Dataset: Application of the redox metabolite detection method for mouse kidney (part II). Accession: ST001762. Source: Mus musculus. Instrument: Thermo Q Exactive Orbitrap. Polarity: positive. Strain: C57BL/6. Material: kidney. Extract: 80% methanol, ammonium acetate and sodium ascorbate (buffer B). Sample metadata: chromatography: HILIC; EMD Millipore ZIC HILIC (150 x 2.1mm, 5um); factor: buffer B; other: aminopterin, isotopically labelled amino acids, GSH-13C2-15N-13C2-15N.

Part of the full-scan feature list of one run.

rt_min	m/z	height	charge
6.21	133.032	3.1e6	-
6.23	150.058	2.3e7	-
6.23	189.087	5.9e6	1
6.23	156.072	2.5e6	-
6.26	248.149	2.9e7	1
6.26	205.097	1.4e7	1
6.26	188.070	7.1e6	1
6.28	179.048	3.2e6	1
6.30	74.096	7.0e6	-
6.33	139.058	2.4e6	-
6.33	393.169	2.2e6	1
6.35	139.050	1.4e6	1
6.35	144.982	1.3e6	-
6.35	339.059	1.3e6	1
6.40	119.090	4.8e6	-
6.45	113.000	1.4e6	-
6.48	138.055	5.0e7	1
6.48	187.037	2.9e6	1
6.48	267.155	1.6e6	1
6.53	157.061	3.8e6	1
6.53	144.982	1.3e6	-
6.55	74.096	5.9e6	-
6.55	222.097	3.3e6	1
6.55	244.092	2.2e6	1
6.58	204.087	5.7e6	1
6.58	186.076	1.5e6	1
6.63	244.079	3.9e6	-
6.75	261.144	2.8e6	1
6.75	194.048	1.3e6	-
6.78	170.092	1.8e7	-
6.78	152.057	2.7e6	1
6.78	153.041	1.7e6	1
6.78	631.123	1.3e6	1
6.87	148.097	1.3e6	1
6.87	72.081	1.2e6	-
6.92	104.071	6.6e6	1
6.92	155.010	3.7e6	1
6.92	257.074	2.6e6	1
6.92	273.048	1.6e6	1
6.92	280.150	1.2e6	1
6.97	170.092	9.7e7	-
6.97	137.046	2.6e6	-
7.05	124.087	4.7e6	1
7.05	177.087	1.2e6	1
7.05	395.097	1.2e6	1
7.07	170.092	1.1e8	1
7.07	304.175	5.4e6	1
7.07	130.086	5.1e6	1
7.07	72.081	3.2e6	1
7.07	166.072	3.0e6	1
7.07	171.090	1.2e6	1
7.10	137.046	1.8e6	-
7.10	124.100	1.2e6	-
7.17	306.081	1.9e6	1
7.22	244.094	8.4e6	1
7.22	786.165	8.0e6	1
7.22	439.101	1.2e6	1
7.25	284.099	6.4e6	1
7.25	212.095	4.7e6	-
7.25	348.070	1.1e6	1
7.29	70.065	1.8e6	-
7.34	394.164	7.0e6	1
7.34	74.096	6.6e6	-
7.34	130.086	1.3e6	-
7.37	192.123	1.5e6	1
7.39	163.053	5.0e6	1
7.42	116.071	1.2e8	1
7.42	122.084	1.0e7	-
7.42	117.074	7.7e6	1
7.42	133.061	2.8e6	1
7.42	70.065	2.4e6	1
7.44	115.050	1.7e6	1
7.49	160.097	3.7e6	1
7.49	165.055	3.4e6	1
7.49	136.076	2.2e6	1
7.49	285.083	1.5e6	1
7.49	198.089	1.3e6	-
7.49	307.065	1.2e6	1
7.52	182.081	2.2e7	1
7.54	74.096	6.0e6	-
7.54	189.123	3.8e6	1
7.54	192.108	2.2e6	-
7.57	163.053	5.3e6	-
7.67	162.112	2.8e7	-
7.67	275.160	1.7e6	1
7.69	174.033	2.7e6	1
7.69	255.134	1.4e6	1
7.72	143.081	8.3e6	1
7.72	146.081	4.1e6	1
7.74	161.092	4.5e6	1
7.76	229.154	1.6e6	1
7.81	304.139	7.5e6	1
7.81	162.104	4.3e6	-
7.84	371.113	1.7e7	1
7.84	290.159	8.4e6	1
7.86	162.166	1.2e6	-
7.89	162.057	2.3e6	-
7.89	162.169	2.0e6	-
7.96	162.112	1.2e9	1
7.96	89.035	1.8e6	-
7.98	163.109	3.8e6	-
8.01	160.133	1.5e8	1
8.01	146.117	2.3e7	1
8.01	161.137	1.3e7	-
8.01	162.107	6.6e6	-
8.01	122.027	4.8e6	-
8.03	385.129	3.9e7	1
8.03	198.089	2.3e6	-
8.03	104.071	1.6e6	-
8.03	407.110	1.6e6	1
8.03	197.089	1.5e6	-
8.03	166.053	1.4e6	-
8.03	144.102	1.2e6	-
8.08	175.108	1.7e7	1
8.08	129.066	3.8e6	1
8.11	247.129	1.6e6	-
8.13	247.057	4.7e6	1
8.13	261.144	2.5e6	1
8.13	343.161	1.6e6	1
8.16	365.174	3.2e6	1
8.18	122.027	8.5e6	1
8.18	259.092	6.7e6	1
8.18	74.096	6.3e6	-
8.18	104.071	2.6e6	1
8.20	314.182	4.1e6	1
8.23	574.095	3.1e6	1
8.28	276.144	1.1e7	1
8.33	118.086	1.1e7	1
8.38	205.068	9.4e6	1
8.38	262.128	2.5e6	1
8.50	248.113	3.2e6	1
8.53	241.129	1.1e7	1
8.53	200.103	2.6e6	1
8.55	176.128	2.0e6	1
8.55	174.087	1.8e6	1
8.55	234.077	1.6e6	1
8.55	263.074	1.3e6	1
8.60	203.053	5.6e6	1
8.63	286.139	6.0e6	1
8.63	205.118	2.0e6	1
8.63	217.068	1.2e6	1
8.65	191.103	4.7e6	1
8.65	247.140	1.2e6	1
8.68	156.077	8.8e7	1
8.68	351.158	4.5e6	1
8.70	178.059	2.6e6	1
8.70	441.163	2.5e6	1
8.70	132.066	2.2e6	-
8.70	229.118	1.9e6	-
8.73	120.065	1.7e7	1
8.73	90.055	2.9e6	-
8.73	102.055	1.2e6	-
8.75	666.132	1.4e7	1
8.75	157.080	6.4e6	1
8.75	165.088	4.8e6	-
8.75	110.071	3.0e6	1
8.75	333.569	2.7e6	2
8.75	688.114	1.8e6	1
8.75	198.097	1.3e6	-
8.75	388.173	1.2e6	-
8.77	306.154	3.5e6	1
8.80	132.066	7.3e6	1
8.82	280.092	2.0e7	1
8.82	296.065	3.3e6	-
8.85	74.096	8.4e6	-
8.85	263.146	5.7e6	1
8.85	537.195	4.8e6	-
8.85	336.087	3.1e6	-
8.85	344.146	1.3e6	-
8.87	132.077	7.5e8	1
8.87	114.066	3.3e6	-
8.90	362.083	1.0e7	-
8.90	133.074	7.4e6	-
8.90	646.282	2.4e6	-
8.90	361.165	2.0e6	-
8.92	515.213	6.6e7	1
8.92	389.179	5.4e7	1
8.92	90.055	3.3e7	-
8.92	768.123	3.2e6	1
8.92	487.198	3.1e6	1
8.92	258.224	3.1e6	-
8.92	247.128	2.7e6	-
8.92	132.118	1.4e6	-
8.94	446.159	2.6e6	-
8.94	132.081	2.3e6	-
8.94	132.036	1.4e6	-
8.94	71.073	1.3e6	-
8.94	258.062	1.3e6	-
8.97	262.102	1.3e7	2
8.97	258.079	2.1e6	-
8.99	259.107	9.4e6	-
8.99	258.132	4.3e6	-
8.99	261.604	3.7e6	-
8.99	523.199	2.5e6	-
8.99	98.984	2.4e6	-
8.99	86.096	1.7e6	-
8.99	304.150	1.5e6	-
8.99	391.184	1.4e6	-
9.02	230.095	1.9e7	1
9.02	284.106	1.2e7	1
9.02	104.107	8.6e6	1
9.02	370.052	1.3e6	-
9.04	258.110	2.9e9	1
9.04	125.000	6.4e6	-
9.04	215.069	2.4e6	-
9.04	695.133	1.8e6	-
9.07	130.050	5.8e6	-
9.07	184.073	4.4e6	-
9.07	723.113	1.6e6	-
9.09	348.070	1.5e8	1
9.09	605.173	8.1e6	1
9.09	258.128	5.0e6	-
9.09	283.109	3.1e6	-
9.09	257.996	3.0e6	-
9.09	258.136	2.4e6	-
9.09	598.099	2.3e6	-
9.11	258.087	4.0e6	-
9.11	136.061	3.2e6	-
9.11	361.087	3.0e6	-
9.11	633.153	1.3e6	-
9.14	501.066	4.3e6	1
9.14	376.051	3.5e6	-
9.14	129.066	3.2e6	-
9.14	363.086	1.3e6	-
9.16	126.022	2.3e8	1
9.16	251.036	3.1e7	1
9.16	143.048	4.1e6	-
9.16	127.021	2.1e6	-
9.16	626.080	1.9e6	-
9.16	108.011	1.7e6	-
9.19	110.027	4.6e6	-
9.19	123.055	3.5e6	-
9.19	170.058	2.2e6	-
9.21	258.224	1.4e6	-
9.23	148.004	2.4e6	-
9.23	789.131	2.4e6	1
9.23	914.145	1.2e6	-
9.26	110.027	5.0e6	-
9.26	84.044	4.5e6	1
9.26	73.790	2.7e6	-
9.26	229.118	1.9e6	-
9.26	73.789	1.5e6	-
9.28	147.076	2.1e8	1
9.28	130.050	1.0e8	1
9.28	664.116	7.7e7	1
9.28	332.561	6.1e7	2
9.28	148.080	1.2e7	1
9.28	542.068	3.2e6	1
9.28	148.073	1.8e6	-
9.31	101.071	1.1e6	-
9.33	123.055	8.4e6	1
9.33	146.092	2.0e6	1
9.36	251.069	3.5e6	1
9.36	133.061	3.3e6	1
9.36	337.079	2.2e6	1
9.36	189.123	1.9e6	1
9.38	190.118	2.5e6	1
9.38	261.144	2.1e6	1
9.41	162.112	3.6e6	-
9.41	118.086	1.7e6	-
9.43	233.113	4.4e6	1
9.48	360.141	3.5e6	1
9.48	269.113	1.7e6	1
9.53	308.091	1.7e8	1
9.53	219.097	2.0e6	1
9.55	615.175	2.6e6	1
9.55	102.055	2.1e6	-
9.55	263.123	1.5e6	-
9.55	637.157	1.4e6	1
9.58	330.073	1.4e7	1
9.58	156.077	5.7e6	1
9.58	346.047	3.0e6	1
9.58	298.176	2.4e6	1
9.60	323.145	3.1e6	1
9.60	90.055	2.8e6	-
9.63	227.114	8.1e6	1
9.63	104.071	7.4e6	1
9.65	212.095	6.4e6	1
9.65	332.145	3.5e6	1
9.65	523.147	1.1e6	1
9.67	148.060	2.7e8	1
9.67	76.039	7.2e6	-
9.67	84.044	4.7e6	1
9.67	102.055	3.7e6	1
9.67	106.050	3.1e6	1
9.72	74.096	7.6e6	-
9.72	76.039	6.8e6	1
9.72	238.045	4.6e6	1
9.72	309.129	3.2e6	1
9.72	453.101	1.5e6	1
9.75	118.061	8.4e7	1
9.75	431.119	4.5e6	1
9.75	425.044	2.6e6	1
9.77	216.063	5.7e7	1
9.77	198.052	3.4e6	1
9.77	421.111	1.3e6	1
9.80	399.144	2.0e7	1
9.80	262.050	1.3e7	1
9.80	399.129	1.2e7	1
9.80	301.127	9.8e6	1
9.82	173.021	4.7e6	-
9.82	560.079	3.5e6	1
9.82	185.070	1.8e6	-
9.82	98.984	1.3e6	-
9.82	339.108	1.2e6	-
9.85	367.139	4.0e7	1
9.85	427.106	1.8e6	1
9.87	184.073	6.7e8	1
9.87	134.045	1.7e7	1
9.87	206.055	3.1e6	-
9.87	162.076	2.3e6	1
9.87	125.000	1.6e6	-
9.87	88.039	1.5e6	-
9.90	74.096	7.0e6	-
9.90	116.034	1.7e6	-
9.92	378.069	1.5e6	1
9.94	184.082	2.8e6	-
9.94	306.058	2.3e6	-
9.94	98.984	2.2e6	-
9.94	389.239	1.3e6	-
9.97	173.021	1.8e7	1
9.97	176.103	5.4e6	1
9.97	333.140	2.5e6	1
9.97	159.076	2.2e6	1
9.97	195.003	1.9e6	-
9.97	259.140	1.5e6	1
9.97	139.123	1.3e6	-
9.97	292.113	1.1e6	-
10.03	428.037	1.9e7	1
10.03	74.096	8.6e6	-
10.07	335.063	3.2e6	1
10.07	275.052	1.9e6	1
10.07	178.071	1.5e6	1
10.10	300.084	4.5e6	1
10.10	325.043	4.4e6	1
10.10	166.071	2.5e6	1
10.10	245.113	1.7e6	1
10.10	249.063	1.2e6	1
10.14	276.119	2.1e7	1
10.14	205.082	1.0e7	1
10.14	608.089	7.1e6	1
10.14	315.058	2.6e6	1
10.14	204.086	2.3e6	1
10.14	212.043	1.4e6	-
10.14	270.100	1.1e6	-
10.17	489.115	1.9e7	1
10.17	298.052	1.8e6	1
10.17	245.060	1.8e6	2
10.21	272.160	3.0e6	1
10.21	176.066	1.7e6	1
10.25	319.125	2.2e6	1
10.25	273.119	1.7e6	1
10.25	353.112	1.2e6	1
10.28	341.107	1.4e6	1
10.28	255.064	1.3e6	1
10.32	261.144	3.9e6	1
10.32	137.046	2.6e6	-
10.32	244.092	1.5e6	1
10.35	371.036	2.1e6	1
10.35	300.191	1.7e6	1
10.35	285.155	1.5e6	1
10.35	233.149	1.5e6	1
10.39	349.054	2.0e7	1
10.39	241.031	1.0e7	1
10.39	137.046	3.7e6	1
10.39	283.140	1.1e6	-
10.43	234.108	1.4e7	1
10.43	277.139	1.6e6	1
10.43	431.166	1.5e6	1
10.43	289.150	1.2e6	1
10.46	490.074	2.3e6	1
10.46	383.105	1.2e6	1
10.46	235.092	1.1e6	1
10.50	284.079	1.6e6	1
10.53	164.008	1.8e6	-
10.53	424.064	1.4e6	-
10.53	305.027	1.3e6	-
10.57	142.026	2.3e7	1
10.57	262.139	9.3e6	1
10.57	283.045	6.5e6	1
10.61	273.119	1.6e6	1
10.68	314.074	1.6e7	1
10.68	338.076	8.5e6	1
10.68	335.135	1.5e6	1
10.72	631.150	1.3e6	1
10.79	276.155	1.9e6	1
10.79	223.074	1.3e6	1
10.82	290.134	1.5e7	1
10.82	437.134	1.1e7	1
10.82	219.134	8.6e6	1
10.82	249.144	2.0e6	1
10.82	324.059	1.8e6	1
10.82	268.102	1.6e6	1
10.82	274.176	1.3e6	1
10.86	247.140	4.4e6	1
10.86	257.089	2.2e6	1
10.86	319.197	2.2e6	1
10.86	260.160	1.5e6	1
10.86	561.193	1.2e6	1
10.90	203.052	9.2e6	1
